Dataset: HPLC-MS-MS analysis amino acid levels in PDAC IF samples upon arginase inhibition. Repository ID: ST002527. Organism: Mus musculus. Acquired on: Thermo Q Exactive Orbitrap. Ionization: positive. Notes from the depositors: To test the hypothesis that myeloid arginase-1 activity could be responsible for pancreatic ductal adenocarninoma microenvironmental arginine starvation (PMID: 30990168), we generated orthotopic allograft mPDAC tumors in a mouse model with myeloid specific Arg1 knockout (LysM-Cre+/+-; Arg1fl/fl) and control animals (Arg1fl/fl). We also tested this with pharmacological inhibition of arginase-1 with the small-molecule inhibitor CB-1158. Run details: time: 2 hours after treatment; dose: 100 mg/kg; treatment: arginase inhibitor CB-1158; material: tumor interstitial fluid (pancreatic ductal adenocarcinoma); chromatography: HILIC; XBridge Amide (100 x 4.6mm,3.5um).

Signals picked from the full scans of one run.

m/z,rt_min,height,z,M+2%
241.0927,6.16,1.0e5,-,-
214.1587,6.16,1.0e5,-,-
181.0201,6.16,7.9e4,-,-
147.0761,6.16,7.4e4,-,-
198.0103,6.16,7.4e4,-,-
223.0080,6.16,6.2e4,-,-
241.9596,6.16,6.1e4,-,-
353.1328,6.16,5.9e4,-,-
151.0864,6.16,2.8e4,-,-
60.0446,6.18,7.1e5,1,-
168.0653,6.18,3.5e5,1,-
287.1250,6.18,2.1e5,-,-
300.2163,6.18,1.0e5,-,-
200.1644,6.18,8.9e4,-,-
150.0548,6.18,8.0e4,-,-
482.2846,6.18,6.9e4,-,-
181.0362,6.18,6.6e4,-,-
325.0805,6.18,5.6e4,-,-
130.0650,6.18,4.2e4,-,-
124.0239,6.18,3.9e4,-,-
487.7361,6.18,3.7e4,-,-
151.0613,6.18,3.7e4,-,-
112.0504,6.18,2.9e4,-,-
127.0725,6.18,2.8e4,-,-
198.9888,6.18,2.8e4,-,-
479.8061,6.20,7.8e5,2,-
122.0811,6.20,6.6e5,-,-
490.2702,6.20,3.0e5,2,-
457.7935,6.20,2.2e5,2,-
468.2562,6.20,1.4e5,-,-
389.2040,6.20,1.2e5,-,-
245.0992,6.20,8.6e4,-,-
124.9995,6.20,7.4e4,-,-
422.1944,6.20,6.4e4,-,-
481.1598,6.20,5.9e4,-,-
356.2421,6.20,5.9e4,-,-
494.8102,6.20,5.8e4,-,-
323.0649,6.20,5.8e4,-,-
483.2620,6.20,5.4e4,-,-
261.0731,6.20,5.4e4,-,-
208.0634,6.20,5.3e4,-,-
460.2721,6.20,4.7e4,-,-
411.1170,6.20,4.4e4,-,-
337.1420,6.20,4.2e4,-,-
223.0518,6.20,4.2e4,-,-
498.2225,6.20,3.4e4,-,-
189.0178,6.20,3.1e4,-,-
286.2008,6.23,6.9e5,1,-
388.2685,6.23,4.1e5,1,-
409.1978,6.23,3.8e5,-,-
206.0771,6.23,2.8e5,-,-
240.0651,6.23,2.7e5,-,-
116.7936,6.23,2.1e5,-,-
335.2211,6.23,1.7e5,-,-
243.0979,6.23,1.6e5,-,-
140.1078,6.23,1.3e5,-,-
429.2947,6.23,1.3e5,-,-
166.0513,6.23,1.3e5,-,-
393.2244,6.23,1.2e5,-,-
472.7982,6.23,9.0e4,2,-
226.0475,6.23,8.8e4,-,-
139.1227,6.23,8.3e4,-,-
263.0312,6.23,6.2e4,-,-
317.2102,6.23,5.6e4,-,-
245.0421,6.23,5.3e4,-,-
259.0599,6.23,4.9e4,-,-
121.0502,6.23,4.8e4,-,-
217.0491,6.23,4.0e4,-,-
416.2133,6.23,3.5e4,-,-
129.0656,6.23,3.4e4,-,-
142.1225,6.23,3.4e4,-,-
255.9891,6.23,3.3e4,-,-
139.0864,6.23,2.8e4,-,-
332.2425,6.25,3.4e5,-,-
218.0333,6.25,1.9e5,-,-
225.0716,6.25,1.3e5,-,-
167.0482,6.25,1.2e5,-,-
182.0257,6.25,9.1e4,-,-
423.1533,6.25,8.1e4,-,-
200.0416,6.25,7.7e4,-,-
240.0274,6.25,4.9e4,-,-
208.0747,6.25,4.7e4,-,-
197.9603,6.25,4.1e4,-,-
150.0581,6.27,3.6e5,-,-
183.0612,6.27,2.2e5,-,-
185.0210,6.27,2.1e5,-,-
158.0122,6.27,1.7e5,-,-
224.0876,6.27,7.1e4,-,-
354.9408,6.27,6.7e4,-,-
181.0366,6.27,5.9e4,-,-
360.9578,6.27,5.3e4,-,-
209.1646,6.27,5.3e4,-,-
316.9197,6.27,5.1e4,-,-
433.2409,6.27,5.1e4,-,-
390.3207,6.27,4.5e4,-,-
214.9626,6.27,4.3e4,-,-
216.0274,6.27,3.6e4,-,-
183.0324,6.27,3.3e4,-,-
204.0156,6.27,3.1e4,-,-
95.0603,6.30,6.9e5,-,-
104.9922,6.30,6.7e5,-,-
278.9551,6.30,4.2e5,-,-
196.9521,6.30,4.2e5,-,-
218.9429,6.30,4.0e5,-,-
294.9288,6.30,3.7e5,-,-
81.9878,6.30,2.8e5,-,-
145.0970,6.30,2.6e5,-,-
202.9690,6.30,2.6e5,-,-
339.0169,6.30,2.1e5,-,-
297.9906,6.30,2.0e5,-,-
234.9167,6.30,1.9e5,-,-
188.0139,6.30,1.8e5,-,-
208.1112,6.30,1.7e5,-,-
180.9782,6.30,1.7e5,-,-
146.0186,6.30,1.7e5,-,-
186.9951,6.30,9.5e4,-,-
181.0208,6.30,9.0e4,-,-
376.9316,6.30,7.6e4,-,-
122.9642,6.30,7.5e4,-,-
181.0215,6.30,7.3e4,-,-
429.3175,6.30,7.3e4,-,-
296.9269,6.30,6.7e4,-,-
247.1074,6.30,6.4e4,-,-
220.9410,6.30,6.1e4,-,-
206.0272,6.30,5.9e4,-,-
410.3371,6.30,5.9e4,-,-
236.9150,6.30,5.3e4,-,-
183.1490,6.30,5.2e4,-,-
300.9458,6.30,4.8e4,-,-
456.1321,6.30,4.7e4,-,-
270.8845,6.30,4.6e4,-,-
338.9661,6.30,4.4e4,-,-
166.0542,6.30,4.0e4,-,-
254.9605,6.30,3.7e4,-,-
215.9312,6.30,3.6e4,-,-
238.9871,6.30,3.6e4,-,-
198.9505,6.30,3.5e4,-,-
256.9732,6.30,3.3e4,-,-
315.1332,6.30,3.3e4,-,-
154.1587,6.30,3.2e4,-,-
436.9435,6.30,3.1e4,-,-
241.9717,6.30,3.0e4,-,-
83.0638,6.30,2.7e4,-,-
155.1177,6.30,2.7e4,-,-
203.1500,6.32,5.5e5,1,-
163.1327,6.32,1.6e5,-,-
414.2144,6.32,7.6e4,-,-
316.2335,6.32,6.2e4,-,-
365.1563,6.32,5.7e4,-,-
393.2461,6.32,4.6e4,-,-
230.9162,6.32,3.9e4,-,-
146.1574,6.32,3.6e4,-,-
412.4256,6.32,3.5e4,-,-
147.1126,6.32,3.4e4,-,-
426.3206,6.35,3.1e5,1,-
384.3939,6.35,1.2e5,1,-
380.2551,6.35,7.9e4,-,-
296.1366,6.35,5.3e4,-,-
219.0132,6.35,4.9e4,-,-
184.0565,6.37,5.6e5,-,-
453.1665,6.37,4.0e5,-,-
172.0400,6.37,1.5e5,-,-
288.1777,6.37,1.2e5,-,-
185.0509,6.37,1.2e5,-,-
154.0973,6.39,5.7e5,1,-
170.1286,6.39,4.5e5,1,-
319.1632,6.39,2.3e5,-,-
262.1058,6.39,1.4e5,-,-
242.0636,6.39,9.9e4,-,-
170.0921,6.39,9.3e4,-,-
175.9896,6.39,7.9e4,-,-
321.1586,6.39,7.7e4,-,-
146.1710,6.39,7.3e4,-,-
232.9399,6.39,7.1e4,-,-
179.0080,6.39,6.5e4,-,-
456.3308,6.39,6.1e4,-,-
233.0782,6.39,5.8e4,-,-
140.0817,6.39,5.5e4,-,-
249.9220,6.39,4.9e4,-,-
497.4787,6.39,4.7e4,-,-
250.1774,6.39,4.4e4,-,-
284.1851,6.39,4.3e4,-,-
222.0421,6.39,4.1e4,-,-
156.1129,6.39,3.7e4,-,-
213.2070,6.39,3.6e4,-,-
208.8954,6.39,3.1e4,-,-
179.0179,6.39,2.9e4,-,-
262.7579,6.39,2.6e4,-,-
302.1954,6.39,2.6e4,-,-
260.0663,6.42,6.0e5,1,-
159.0073,6.42,5.6e5,-,-
236.0218,6.42,3.6e5,-,-
379.1272,6.42,3.1e5,1,-
119.0345,6.42,2.6e5,-,-
139.0177,6.42,2.5e5,-,-
102.0338,6.42,2.3e5,-,-
181.0389,6.42,2.2e5,-,-
100.0286,6.42,1.8e5,-,-
194.9954,6.42,1.8e5,-,-
140.0453,6.42,1.7e5,-,-
217.0160,6.42,1.6e5,-,-
91.0232,6.42,1.5e5,-,-
121.5412,6.42,1.5e5,-,-
396.1538,6.42,1.3e5,-,-
244.0887,6.42,1.3e5,-,-
255.0277,6.42,1.3e5,-,-
239.0501,6.42,1.2e5,-,-
238.0188,6.42,1.2e5,-,-
240.0030,6.42,1.1e5,-,-
231.0672,6.42,9.9e4,-,-
277.1044,6.42,9.8e4,-,-
190.1435,6.42,9.7e4,-,-
247.0347,6.42,9.0e4,-,-
321.0589,6.42,8.2e4,-,-
356.3626,6.42,7.4e4,-,-
122.5470,6.42,6.9e4,-,-
120.5419,6.42,6.8e4,-,-
266.1513,6.42,6.2e4,-,-
417.0834,6.42,5.6e4,-,-
97.9912,6.42,5.5e4,-,-
196.9924,6.42,5.1e4,-,-
304.2476,6.42,4.9e4,-,-
89.0691,6.42,4.8e4,-,-
284.2328,6.42,4.7e4,-,-
194.9820,6.42,4.7e4,-,-
478.1962,6.42,4.6e4,-,-
179.1035,6.42,4.4e4,-,-
124.0481,6.42,4.3e4,-,-
251.9192,6.42,3.9e4,-,-
198.2088,6.42,3.8e4,-,-
465.2602,6.42,3.8e4,-,-
257.0248,6.42,3.5e4,-,-
447.3461,6.42,3.1e4,-,-
245.0534,6.42,3.0e4,-,-
109.5316,6.44,5.0e5,-,-
132.0499,6.44,4.3e5,-,-
100.5262,6.44,3.3e5,-,-
121.0719,6.44,2.9e5,-,-
110.0292,6.44,2.8e5,-,-
218.0445,6.44,2.0e5,-,-
60.0639,6.44,1.6e5,-,-
141.5528,6.44,1.4e5,-,-
314.2795,6.44,1.2e5,-,-
204.0269,6.44,1.2e5,-,-
279.0719,6.44,1.1e5,-,-
122.5536,6.44,1.1e5,-,-
255.9770,6.44,1.1e5,-,-
112.0383,6.44,9.8e4,-,-
62.0368,6.44,8.1e4,-,-
98.9954,6.44,7.9e4,-,-
140.0129,6.44,7.6e4,-,-
111.0455,6.44,7.4e4,-,-
131.0440,6.44,7.2e4,-,-
331.9879,6.44,6.4e4,3,-
169.0582,6.44,6.4e4,-,-
111.0390,6.44,6.3e4,-,-
180.0438,6.44,6.2e4,-,-
123.0360,6.44,5.9e4,-,-
121.5381,6.44,5.5e4,-,-
263.0948,6.44,5.3e4,-,-
218.0067,6.44,5.3e4,-,-
177.0181,6.44,5.2e4,-,-
272.1852,6.44,4.4e4,-,-
274.9327,6.44,4.4e4,-,-
222.8935,6.44,3.4e4,-,-
228.0288,6.44,3.3e4,-,-
176.0915,6.44,3.3e4,-,-
279.0610,6.44,2.7e4,-,-
174.0137,6.44,2.7e4,-,-
120.0767,6.44,2.7e4,-,-
132.9871,6.47,3.9e5,-,-
298.1410,6.47,1.7e5,-,-
166.9330,6.47,1.5e5,-,-
195.1490,6.47,1.2e5,-,-
282.1670,6.47,9.7e4,-,-
186.0540,6.47,7.0e4,-,-
284.9791,6.47,7.0e4,-,-
293.9681,6.47,6.4e4,-,-
312.9739,6.47,6.1e4,-,-
78.0661,6.47,5.3e4,-,-
201.0311,6.47,5.2e4,-,-
223.0327,6.47,5.1e4,-,-
153.0660,6.47,3.9e4,-,-
337.1445,6.47,3.7e4,-,-
143.0296,6.47,3.1e4,-,-
166.0973,6.47,2.8e4,-,-
143.1178,6.47,2.6e4,-,-
218.1748,6.49,4.3e5,1,-
434.3118,6.49,1.5e5,-,-
162.0547,6.49,1.1e5,-,-
225.0829,6.49,1.0e5,-,-
214.1547,6.49,1.0e5,-,-
156.1017,6.49,8.7e4,-,-
251.1025,6.49,6.9e4,-,-
192.2308,6.49,6.3e4,-,-
185.0581,6.49,5.8e4,-,-
73.0760,6.49,4.3e4,-,-
259.0709,6.49,4.1e4,-,-
188.8253,6.49,3.9e4,-,-
256.9844,6.51,2.0e5,-,-
220.1366,6.51,5.6e4,-,-
224.9467,6.51,3.6e4,-,-
241.0110,6.54,1.6e5,-,-
265.9735,6.54,1.1e5,-,-
445.2322,6.54,7.3e4,-,-
202.0670,6.54,6.5e4,-,-
452.3587,6.54,5.0e4,-,-
225.0332,6.54,4.4e4,-,-
304.2113,6.56,1.6e5,-,-
249.9997,6.56,9.6e4,-,-
306.9500,6.56,6.5e4,-,-
138.0912,6.56,5.7e4,-,-
341.1562,6.56,5.5e4,-,-
186.8280,6.56,4.9e4,-,-
322.9239,6.56,3.4e4,-,-
246.7838,6.56,2.8e4,-,-
246.8402,6.56,2.8e4,-,-
160.1330,6.59,4.9e5,-,-
184.1806,6.59,1.4e5,-,-
258.1696,6.59,8.6e4,-,-
89.1072,6.59,6.2e4,-,-
206.1510,6.59,5.0e4,-,-
151.0613,6.59,4.6e4,-,-
180.1379,6.59,4.6e4,-,-
125.1072,6.59,3.6e4,-,-
268.9457,6.59,2.9e4,-,-
182.0315,6.61,8.0e5,1,-
206.1147,6.61,3.4e5,-,-
200.9964,6.61,2.6e5,-,-
248.1695,6.61,2.1e5,-,-
387.2132,6.61,1.4e5,-,-
98.9748,6.61,1.0e5,-,-
220.1325,6.61,7.7e4,-,-
244.0708,6.61,5.9e4,-,-
189.0882,6.61,5.3e4,-,-
228.0966,6.61,5.2e4,-,-
254.9106,6.61,5.1e4,-,-
302.1703,6.61,5.1e4,-,-
234.9612,6.61,5.0e4,-,-
206.9818,6.61,4.9e4,-,-
126.1276,6.61,4.7e4,-,-
225.1344,6.61,4.5e4,-,-
282.0130,6.61,3.8e4,-,-
252.0063,6.61,3.8e4,-,-
208.1330,6.61,3.4e4,-,-
288.2529,6.61,3.3e4,-,-
88.1120,6.61,3.2e4,-,-
305.1565,6.61,3.1e4,-,-
129.0656,6.61,2.9e4,-,-
125.0902,6.61,2.8e4,-,-
198.0102,6.61,2.7e4,-,-
199.0010,6.64,7.0e5,-,-
297.9905,6.64,2.6e5,-,-
185.0210,6.64,2.4e5,-,-
473.2638,6.64,2.1e5,-,-
158.0122,6.64,2.0e5,-,-
191.0224,6.64,1.9e5,-,-
218.0332,6.64,1.8e5,-,-
188.1755,6.64,1.8e5,-,-
320.1809,6.64,1.7e5,-,-
232.0489,6.64,1.6e5,-,-
181.0198,6.64,1.0e5,-,-
226.1911,6.64,8.3e4,-,-
181.0214,6.64,7.7e4,-,-
175.0450,6.64,7.6e4,-,-
256.9732,6.64,7.3e4,-,-
191.0079,6.64,6.9e4,-,-
251.0435,6.64,6.1e4,-,-
214.9626,6.64,5.6e4,-,-
359.2281,6.64,5.3e4,-,-
179.0078,6.64,4.8e4,-,-
252.9716,6.64,3.9e4,-,-
270.8846,6.64,3.8e4,-,-
202.9938,6.64,3.5e4,-,-
229.1406,6.64,3.2e4,-,-
75.0555,6.64,3.1e4,-,-
223.2729,6.66,2.9e5,1,-
239.9769,6.66,1.2e5,-,-
206.0271,6.66,1.0e5,-,-
94.9295,6.66,9.6e4,-,-
259.0597,6.66,8.0e4,-,-
379.9929,6.66,7.4e4,-,-
123.9406,6.66,4.4e4,-,-
225.9975,6.66,3.9e4,-,-
248.1632,6.66,3.6e4,-,-
166.1225,6.66,3.2e4,-,-
180.9365,6.66,2.7e4,-,-
196.9521,6.68,6.0e5,-,-
112.1120,6.68,2.5e5,-,-
339.0168,6.68,2.2e5,-,-
154.2151,6.68,1.6e5,-,-
316.1608,6.68,1.5e5,-,-
376.9316,6.68,1.5e5,-,-
264.0534,6.68,1.4e5,-,-
115.0500,6.68,1.3e5,-,-
258.1081,6.68,1.0e5,-,-
319.1647,6.68,8.5e4,-,-
183.0243,6.68,8.4e4,-,-
160.1806,6.68,7.5e4,-,-
127.1228,6.68,6.7e4,-,-
